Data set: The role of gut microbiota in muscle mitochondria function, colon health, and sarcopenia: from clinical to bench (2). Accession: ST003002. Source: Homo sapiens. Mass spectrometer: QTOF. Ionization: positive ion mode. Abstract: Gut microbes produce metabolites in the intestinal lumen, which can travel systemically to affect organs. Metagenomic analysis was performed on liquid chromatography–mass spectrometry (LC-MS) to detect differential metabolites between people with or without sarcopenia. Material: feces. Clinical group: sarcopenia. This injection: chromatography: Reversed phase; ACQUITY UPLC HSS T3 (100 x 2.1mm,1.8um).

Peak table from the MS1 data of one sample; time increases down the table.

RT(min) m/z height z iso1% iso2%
3.45 283.153 5.1e2 - - -
3.45 131.950 3.7e2 - - -
3.45 315.133 3.4e2 - - -
3.45 327.137 3.0e2 - - -
3.45 130.098 2.7e2 - - -
3.46 560.326 7.9e2 - - -
3.46 565.281 6.9e2 - - -
3.46 625.266 5.7e2 - - -
3.46 199.133 3.6e2 - - -
3.46 97.065 3.2e2 - - -
3.46 458.264 3.2e2 - - -
3.46 181.096 2.7e2 - - -
3.47 253.152 8.1e2 - - -
3.47 282.170 4.1e2 - - -
3.47 179.107 2.8e2 - - -
3.48 265.109 1.1e3 - - -
3.48 165.091 7.9e2 - - -
3.48 195.138 3.0e2 - - -
3.48 144.048 3.0e2 - - -
3.48 285.130 2.8e2 - - -
3.48 139.123 2.7e2 - - -
3.49 364.223 3.9e2 - - -
3.49 185.128 3.4e2 - - -
3.49 100.076 3.4e2 - - -
3.50 323.152 5.3e2 - - -
3.50 255.120 4.2e2 - - -
3.50 408.118 3.9e2 - - -
3.50 349.093 3.6e2 - - -
3.50 293.136 3.4e2 - - -
3.50 276.180 3.3e2 - - -
3.50 199.097 3.2e2 - - -
3.50 229.143 3.1e2 - - -
3.50 337.135 3.0e2 - - -
3.50 283.115 6.9e2 - - -
3.50 298.162 3.9e2 - - -
3.50 139.075 2.8e2 - - -
3.51 543.349 1.5e3 - - -
3.51 541.260 1.0e3 - - -
3.51 269.136 8.3e2 - - -
3.51 565.330 7.6e2 - - -
3.51 245.186 7.4e2 - - -
3.51 95.049 6.4e2 - - -
3.51 534.311 5.9e2 - - -
3.51 314.139 3.1e2 - - -
3.51 350.242 2.4e2 - - -
3.52 146.060 1.7e3 - - -
3.52 121.102 1.0e3 - - -
3.52 191.107 7.6e2 - - -
3.52 170.118 4.7e2 - - -
3.52 357.200 3.6e2 - - -
3.52 245.137 3.3e2 - - -
3.52 243.121 3.1e2 - - -
3.53 192.065 6.7e2 - - -
3.53 163.112 5.0e2 - - -
3.53 214.048 4.7e2 - - -
3.54 137.107 1.5e3 - - -
3.54 387.141 4.0e2 - - -
3.54 522.246 3.7e2 - - -
3.54 202.180 3.7e2 - - -
3.54 230.012 3.3e2 - - -
3.54 171.101 3.1e2 - - -
3.55 386.123 5.1e2 - - -
3.55 148.039 4.3e2 - - -
3.55 271.179 3.0e2 - - -
3.55 390.154 1.7e3 1 29 -
3.55 239.089 8.4e2 - - -
3.55 361.205 6.6e2 - - -
3.55 113.060 6.1e2 - - -
3.55 153.091 5.3e2 - - -
3.55 550.243 5.1e2 - - -
3.55 321.131 4.6e2 - - -
3.55 181.086 4.0e2 - - -
3.55 430.263 3.7e2 - - -
3.55 130.159 3.7e2 - - -
3.55 377.168 3.3e2 - - -
3.55 344.253 3.3e2 - - -
3.56 345.142 1.5e3 - - -
3.56 231.122 9.0e2 - - -
3.56 253.149 4.7e2 - - -
3.56 104.993 4.1e2 - - -
3.56 141.055 4.0e2 - - -
3.56 177.948 3.7e2 - - -
3.56 261.158 3.4e2 - - -
3.56 211.095 3.0e2 - - -
3.57 253.105 7.8e2 - - -
3.57 609.308 5.8e2 - - -
3.57 124.076 5.7e2 - - -
3.57 285.129 3.8e2 - - -
3.57 494.218 3.5e2 - - -
3.57 135.117 3.3e2 - - -
3.57 149.096 3.2e2 - - -
3.57 70.981 3.0e2 - - -
3.58 199.028 1.2e3 - - -
3.58 604.352 1.1e3 - - -
3.58 205.045 7.2e2 - - -
3.58 539.194 6.5e2 - - -
3.58 240.055 6.3e2 - - -
3.58 123.081 6.0e2 - - -
3.58 95.085 5.9e2 - - -
3.58 271.152 5.3e2 - - -
3.58 127.075 4.7e2 - - -
3.58 355.183 4.3e2 - - -
3.58 259.049 3.7e2 - - -
3.58 297.131 3.3e2 - - -
3.58 169.084 3.1e2 - - -
3.58 493.225 3.0e2 - - -
3.59 282.170 9.7e2 - - -
3.59 364.223 8.9e2 - - -
3.59 141.091 4.0e2 - - -
3.59 251.167 3.9e2 - - -
3.59 151.075 3.8e2 - - -
3.59 97.065 3.8e2 - - -
3.59 71.050 3.1e2 - - -
3.60 265.190 1.2e3 - - -
3.60 269.135 9.3e2 - - -
3.60 461.227 7.6e2 - - -
3.60 278.175 6.0e2 - - -
3.60 281.098 5.1e2 - - -
3.60 257.138 3.1e2 - - -
3.60 383.203 3.1e2 - - -
3.60 214.108 2.8e2 - - -
3.60 394.164 1.0e3 1 43 -
3.60 225.148 5.2e2 - - -
3.60 330.169 4.6e2 - - -
3.60 278.100 4.3e2 - - -
3.60 155.107 3.9e2 - - -
3.60 376.173 3.7e2 - - -
3.60 713.318 3.1e2 - - -
3.61 453.342 1.2e3 - - -
3.61 241.105 7.3e2 - - -
3.61 475.324 7.1e2 - - -
3.61 256.117 4.9e2 - - -
3.61 146.117 4.5e2 - - -
3.61 111.044 4.3e2 - - -
3.61 345.188 3.0e2 - - -
3.62 332.218 1.2e3 - - -
3.62 354.199 6.4e2 - - -
3.62 422.160 6.3e2 - - -
3.62 493.280 5.5e2 - - -
3.62 316.223 5.1e2 - - -
3.62 625.265 4.4e2 - - -
3.62 195.102 3.3e2 - - -
3.63 347.233 1.4e3 - - -
3.63 585.287 9.0e2 - - -
3.64 109.065 5.0e2 - - -
3.64 208.098 4.2e2 - - -
3.64 232.145 3.7e2 - - -
3.64 255.121 3.6e2 - - -
3.64 335.159 3.4e2 - - -
3.64 213.112 3.1e2 - - -
3.64 159.992 3.0e2 - - -
3.65 360.228 1.3e3 - - -
3.65 319.663 6.1e2 - - -
3.65 638.324 4.5e2 - - -
3.65 237.076 3.5e2 - - -
3.65 191.069 3.5e2 - - -
3.65 212.131 2.5e2 - - -
3.65 277.068 9.8e2 - - -
3.65 320.197 8.5e2 - - -
3.65 94.041 4.6e2 - - -
3.65 125.097 3.7e2 - - -
3.65 316.188 3.2e2 - - -
3.66 182.081 1.8e3 - - -
3.66 272.113 9.1e2 - - -
3.66 87.044 7.0e2 - - -
3.66 317.100 6.9e2 - - -
3.66 209.080 5.1e2 - - -
3.66 136.076 4.1e2 - - -
3.66 295.115 3.9e2 - - -
3.67 110.097 1.4e3 - - -
3.67 164.071 1.2e3 - - -
3.67 375.249 1.1e3 - - -
3.67 265.152 7.9e2 - - -
3.67 140.107 4.7e2 - - -
3.67 361.112 4.6e2 - - -
3.67 183.138 3.7e2 - - -
3.67 172.977 3.3e2 - - -
3.67 77.039 3.2e2 - - -
3.68 151.112 6.3e2 - - -
3.68 669.292 6.1e2 - - -
3.69 494.217 1.7e3 1 31 -
3.69 648.378 1.0e3 - - -
3.69 221.117 8.0e2 - - -
3.69 653.333 5.8e2 - - -
3.69 261.159 5.0e2 - - -
3.70 251.126 1.3e3 - - -
3.70 207.100 1.0e3 - - -
3.70 335.233 8.5e2 - - -
3.70 119.085 5.9e2 - - -
3.70 404.181 5.2e2 - - -
3.70 93.070 5.1e2 - - -
3.70 91.055 4.9e2 - - -
3.70 133.102 4.7e2 - - -
3.70 137.097 3.8e2 - - -
3.70 347.157 1.7e3 - - -
3.70 179.107 1.2e3 - - -
3.70 193.122 8.5e2 - - -
3.70 243.123 7.5e2 - - -
3.70 801.333 5.5e2 - - -
3.70 281.075 5.5e2 - - -
